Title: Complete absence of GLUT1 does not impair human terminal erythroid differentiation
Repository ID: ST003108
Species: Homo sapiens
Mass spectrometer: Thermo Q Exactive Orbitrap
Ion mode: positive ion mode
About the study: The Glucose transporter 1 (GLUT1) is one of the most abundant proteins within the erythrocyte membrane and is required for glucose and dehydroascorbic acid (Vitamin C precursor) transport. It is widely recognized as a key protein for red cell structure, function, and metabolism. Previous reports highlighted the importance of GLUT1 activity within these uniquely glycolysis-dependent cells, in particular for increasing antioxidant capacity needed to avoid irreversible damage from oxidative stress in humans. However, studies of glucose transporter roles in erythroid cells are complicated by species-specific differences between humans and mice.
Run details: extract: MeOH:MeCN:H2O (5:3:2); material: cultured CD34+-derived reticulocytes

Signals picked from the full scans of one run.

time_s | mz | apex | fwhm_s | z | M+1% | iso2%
247 | 122.9642 | 1.0e5 | 5 | - | - | -
248 | 159.9648 | 8.0e4 | 21 | - | - | -
248 | 152.9724 | 2.3e4 | 6 | - | - | -
248 | 261.4905 | 2.1e4 | 2 | - | - | -
248 | 276.8963 | 1.7e5 | 19 | - | - | -
248 | 232.9798 | 2.6e4 | 16 | - | - | -
248 | 164.9948 | 2.4e4 | 13 | - | - | -
248 | 184.9606 | 6.1e4 | 19 | - | - | -
248 | 295.8961 | 2.9e4 | 10 | - | - | -
248 | 94.5461 | 2.6e4 | 3 | - | - | -
248 | 169.9973 | 2.4e4 | 8 | - | - | -
248 | 127.0390 | 2.1e4 | 2 | - | - | -
249 | 253.8361 | 2.3e4 | 2 | - | - | -
249 | 129.9540 | 3.3e4 | 15 | - | - | -
249 | 156.9824 | 2.6e4 | 30 | - | - | -
249 | 149.9560 | 2.5e4 | 7 | - | - | -
249 | 537.1651 | 2.2e4 | 4 | - | - | -
249 | 97.0159 | 1.9e4 | 5 | - | - | -
250 | 70.9587 | 4.9e4 | 23 | - | - | -
250 | 129.9513 | 3.1e4 | 19 | - | - | -
250 | 156.9659 | 1.8e5 | 28 | - | - | -
250 | 313.9048 | 2.9e4 | 7 | - | - | -
250 | 224.9882 | 2.2e4 | 3 | - | - | -
250 | 199.0292 | 2.1e4 | 3 | - | - | -
250 | 204.0864 | 2.3e4 | 7 | - | - | -
251 | 117.9350 | 1.5e5 | 33 | - | - | -
251 | 239.9054 | 2.1e4 | 3 | - | - | -
251 | 255.9386 | 1.9e4 | 5 | - | - | -
251 | 129.1023 | 1.6e4 | 3 | - | - | -
251 | 145.9296 | 1.0e5 | 28 | - | - | -
251 | 121.9717 | 9.9e4 | 22 | - | - | -
251 | 139.9985 | 1.7e4 | 2 | - | - | -
251 | 136.0617 | 1.0e5 | 22 | - | - | -
251 | 226.9543 | 4.2e4 | 6 | - | - | -
251 | 281.8752 | 2.8e4 | 16 | - | - | -
251 | 235.8701 | 1.7e4 | 4 | - | - | -
251 | 200.2007 | 1.5e4 | 3 | - | - | -
252 | 210.9325 | 2.5e4 | 16 | - | - | -
252 | 254.0836 | 1.9e4 | 3 | - | - | -
252 | 170.9730 | 1.7e4 | 22 | - | - | -
252 | 236.9383 | 1.1e5 | 30 | - | - | -
252 | 79.4986 | 2.9e4 | 7 | - | - | -
252 | 167.0701 | 2.4e4 | 3 | - | - | -
252 | 239.1057 | 2.3e4 | 6 | - | - | -
252 | 116.9679 | 1.8e4 | 3 | - | - | -
252 | 93.0704 | 1.6e4 | 3 | - | - | -
252 | 100.0636 | 1.1e5 | 2 | - | - | -
252 | 72.0690 | 5.2e4 | 4 | - | - | -
252 | 290.8880 | 2.5e4 | 7 | - | - | -
252 | 117.0661 | 2.2e4 | 4 | - | - | -
252 | 226.0521 | 2.0e4 | 3 | - | - | -
252 | 180.9672 | 2.0e4 | 4 | - | - | -
253 | 87.5063 | 1.1e5 | 4 | - | - | -
253 | 165.9940 | 2.2e4 | 2 | - | - | -
253 | 159.0061 | 2.0e4 | 3 | - | - | -
253 | 108.5179 | 2.8e4 | 22 | - | - | -
254 | 208.9435 | 6.4e4 | 30 | - | - | -
254 | 141.0850 | 2.5e4 | 5 | - | - | -
254 | 741.1933 | 1.7e4 | 2 | - | - | -
254 | 238.9273 | 2.0e4 | 11 | - | - | -
254 | 158.0810 | 1.9e4 | 13 | - | - | -
255 | 78.9997 | 1.5e5 | 6 | - | - | -
255 | 112.5200 | 2.3e4 | 3 | - | - | -
256 | 116.1072 | 1.8e4 | 5 | - | - | -
256 | 185.9887 | 1.6e4 | 9 | - | - | -
256 | 150.0443 | 1.3e4 | 3 | - | - | -
256 | 137.1323 | 1.3e4 | 2 | - | - | -
256 | 131.9507 | 3.5e4 | 37 | - | - | -
256 | 703.2125 | 2.2e4 | 5 | - | - | -
256 | 151.9406 | 1.4e4 | 8 | - | - | -
257 | 447.1161 | 2.2e4 | 22 | - | - | -
257 | 152.9723 | 1.7e4 | 7 | - | - | -
257 | 151.1116 | 1.5e4 | 2 | - | - | -
258 | 78.5010 | 6.6e4 | 2 | - | - | -
258 | 92.0069 | 2.5e4 | 5 | - | - | -
258 | 138.9719 | 1.5e4 | 6 | - | - | -
258 | 192.9793 | 1.3e4 | 29 | - | - | -
258 | 83.0394 | 1.3e4 | 3 | - | - | -
258 | 300.8967 | 1.8e4 | 4 | - | - | -
258 | 227.2002 | 1.6e4 | 2 | - | - | -
259 | 139.0752 | 1.6e4 | 3 | - | - | -
260 | 70.5151 | 1.4e4 | 3 | - | - | -
260 | 87.5063 | 7.6e4 | 5 | - | - | -
260 | 188.9783 | 1.8e4 | 7 | - | - | -
260 | 69.4960 | 1.6e4 | 3 | - | - | -
260 | 100.9574 | 1.8e4 | 3 | - | - | -
261 | 295.8964 | 1.5e4 | 9 | - | - | -
261 | 97.0766 | 1.4e4 | 4 | - | - | -
262 | 238.9273 | 1.3e4 | 7 | - | - | -
262 | 109.0652 | 1.1e4 | 5 | - | - | -
262 | 183.1015 | 1.1e4 | 3 | - | - | -
263 | 226.0523 | 1.4e4 | 4 | - | - | -
263 | 204.0865 | 1.1e4 | 7 | - | - | -
263 | 126.1027 | 3.0e4 | 15 | - | - | -
264 | 162.9672 | 1.3e4 | 3 | - | - | -
265 | 87.5063 | 5.3e4 | 6 | - | - | -
265 | 289.2009 | 1.4e4 | 9 | - | - | -
265 | 172.1524 | 1.1e4 | 5 | - | - | -
266 | 164.9948 | 1.6e4 | 14 | - | - | -
266 | 280.1621 | 1.2e4 | 28 | - | - | -
266 | 526.9529 | 1.1e4 | 4 | - | - | -
266 | 254.0834 | 1.7e4 | 31 | - | - | -
266 | 97.0766 | 1.1e4 | 7 | - | - | -
267 | 149.9527 | 1.7e4 | 13 | - | - | -
267 | 150.0140 | 1.1e4 | 8 | - | - | -
267 | 90.9773 | 1.1e4 | 3 | - | - | -
267 | 170.9850 | 1.4e4 | 10 | - | - | -
267 | 183.1015 | 1.2e4 | 5 | - | - | -
268 | 72.0690 | 2.0e4 | 17 | - | - | -
268 | 97.0100 | 2.0e4 | 19 | - | - | -
268 | 148.9531 | 1.2e4 | 11 | - | - | -
268 | 89.0715 | 1.1e4 | 8 | - | - | -
268 | 100.0636 | 4.2e4 | 13 | - | - | -
268 | 132.9583 | 1.8e4 | 38 | - | - | -
268 | 201.0081 | 1.4e4 | 9 | - | - | -
268 | 115.0505 | 1.2e4 | 6 | - | - | -
268 | 138.0662 | 1.1e4 | 24 | - | - | -
269 | 238.1295 | 1.7e4 | 15 | - | - | -
269 | 137.0821 | 1.6e4 | 16 | - | - | -
269 | 119.9753 | 1.3e4 | 20 | - | - | -
269 | 161.0960 | 1.2e4 | 6 | - | - | -
269 | 152.9724 | 1.2e4 | 5 | - | - | -
269 | 71.9301 | 1.1e4 | 5 | - | - | -
269 | 147.0762 | 1.2e4 | 4 | - | - | -
269 | 204.9667 | 1.0e4 | 3 | - | - | -
271 | 140.9854 | 1.1e4 | 11 | - | - | -
271 | 111.0444 | 1.0e4 | 2 | - | - | -
271 | 151.0417 | 1.0e4 | 8 | - | - | -
272 | 151.9407 | 1.0e4 | 3 | - | - | -
272 | 743.1926 | 9.3e3 | 10 | - | - | -
273 | 229.1796 | 1.1e4 | 9 | - | - | -
274 | 87.5063 | 3.4e4 | 12 | - | - | -
274 | 86.0971 | 9.3e3 | 6 | - | - | -
275 | 111.0098 | 1.0e4 | 8 | - | - | -
275 | 115.9643 | 1.9e5 | 5 | - | - | -
275 | 127.9795 | 1.3e4 | 17 | - | - | -
275 | 156.9775 | 1.2e4 | 13 | - | - | -
275 | 83.9305 | 8.8e3 | 3 | - | - | -
277 | 103.0506 | 1.2e4 | 28 | - | - | -
277 | 107.0496 | 9.9e3 | 15 | - | - | -
277 | 135.9255 | 9.4e3 | 3 | - | - | -
277 | 108.9142 | 9.8e3 | 4 | - | - | -
277 | 221.1535 | 9.6e3 | 9 | - | - | -
277 | 145.1224 | 8.9e3 | 12 | - | - | -
279 | 101.0238 | 9.0e3 | 6 | - | - | -
279 | 289.2009 | 1.1e4 | 15 | - | - | -
279 | 293.1741 | 1.0e4 | 9 | - | - | -
279 | 307.2115 | 9.2e3 | 6 | - | - | -
279 | 117.9700 | 9.0e3 | 9 | - | - | -
279 | 213.1485 | 8.1e3 | 3 | - | - | -
280 | 88.1127 | 1.4e4 | 16 | - | - | -
280 | 115.0390 | 1.1e4 | 6 | - | - | -
280 | 345.8934 | 9.8e3 | 5 | - | - | -
281 | 166.9429 | 9.3e3 | 16 | - | - | -
281 | 86.0971 | 1.0e4 | 4 | - | - | -
282 | 91.0508 | 1.1e4 | 14 | - | - | -
282 | 103.0394 | 1.0e4 | 6 | - | - | -
283 | 115.0393 | 9.8e3 | 15 | - | - | -
283 | 91.0573 | 9.7e3 | 7 | - | - | -
283 | 135.0806 | 9.6e3 | 6 | - | - | -
284 | 78.5010 | 1.1e4 | 2 | - | - | -
284 | 139.0501 | 1.1e4 | 6 | - | - | -
284 | 464.1298 | 1.0e4 | 4 | - | - | -
284 | 137.0596 | 9.8e3 | 8 | - | - | -
284 | 170.9732 | 9.6e3 | 6 | - | - | -
284 | 197.1535 | 9.3e3 | 10 | - | - | -
284 | 129.0536 | 9.1e3 | 4 | - | - | -
284 | 147.0762 | 1.1e4 | 16 | - | - | -
284 | 151.0417 | 9.0e3 | 5 | - | - | -
284 | 113.0907 | 8.0e3 | 5 | - | - | -
285 | 668.1763 | 9.5e3 | 11 | - | - | -
285 | 97.0289 | 9.1e3 | 6 | - | - | -
286 | 274.0939 | 1.2e4 | 30 | - | - | -
286 | 97.0098 | 1.2e4 | 2 | - | - | -
286 | 115.0506 | 1.1e4 | 15 | - | - | -
286 | 108.5179 | 1.1e4 | 5 | - | - | -
286 | 122.0604 | 9.8e3 | 6 | - | - | -
286 | 120.9651 | 8.2e3 | 5 | - | - | -
287 | 115.9644 | 1.6e5 | 3 | - | - | -
287 | 119.0818 | 1.2e4 | 13 | - | - | -
287 | 172.1524 | 1.1e4 | 13 | - | - | -
287 | 109.0227 | 1.1e4 | 5 | - | - | -
287 | 596.1368 | 8.4e3 | 3 | - | - | -
287 | 141.0658 | 7.9e3 | 4 | - | - | -
288 | 103.0871 | 1.3e4 | 15 | - | - | -
288 | 146.0811 | 8.7e3 | 6 | - | - | -
288 | 147.9520 | 7.8e3 | 4 | - | - | -
288 | 70.9426 | 7.8e3 | 3 | - | - | -
288 | 78.5011 | 1.3e4 | 7 | - | - | -
288 | 247.9430 | 8.5e3 | 5 | - | - | -
289 | 91.0579 | 1.1e4 | 6 | - | - | -
289 | 141.9354 | 1.1e4 | 2 | - | - | -
289 | 101.0116 | 9.7e3 | 3 | - | - | -
290 | 97.0766 | 9.3e3 | 12 | - | - | -
290 | 173.0779 | 8.1e3 | 3 | - | - | -
290 | 140.9661 | 8.0e3 | 2 | - | - | -
290 | 313.2732 | 1.2e4 | 13 | - | - | -
290 | 114.9612 | 9.7e3 | 12 | - | - | -
291 | 121.0286 | 8.7e3 | 9 | - | - | -
292 | 97.0289 | 9.0e3 | 2 | - | - | -
292 | 289.2008 | 9.1e3 | 4 | - | - | -
293 | 107.0496 | 9.8e3 | 5 | - | - | -
293 | 207.9851 | 8.3e3 | 3 | - | - | -
293 | 704.2108 | 8.3e3 | 4 | - | - | -
293 | 142.0863 | 8.0e3 | 3 | - | - | -
293 | 197.1031 | 2.0e4 | 4 | - | - | -
293 | 238.1295 | 1.5e4 | 15 | - | - | -
293 | 137.0821 | 1.4e4 | 15 | - | - | -
293 | 147.0763 | 1.3e4 | 5 | - | - | -
293 | 138.0661 | 1.0e4 | 5 | - | - | -
293 | 429.0882 | 9.1e3 | 11 | - | - | -
293 | 155.0702 | 8.8e3 | 2 | - | - | -
294 | 79.5203 | 1.2e4 | 12 | - | - | -
294 | 91.0068 | 8.9e3 | 6 | - | - | -
294 | 168.9193 | 8.8e3 | 5 | - | - | -
294 | 84.0644 | 8.8e3 | 4 | - | - | -
296 | 194.9402 | 8.3e3 | 4 | - | - | -
298 | 115.9643 | 1.7e5 | 3 | - | - | -
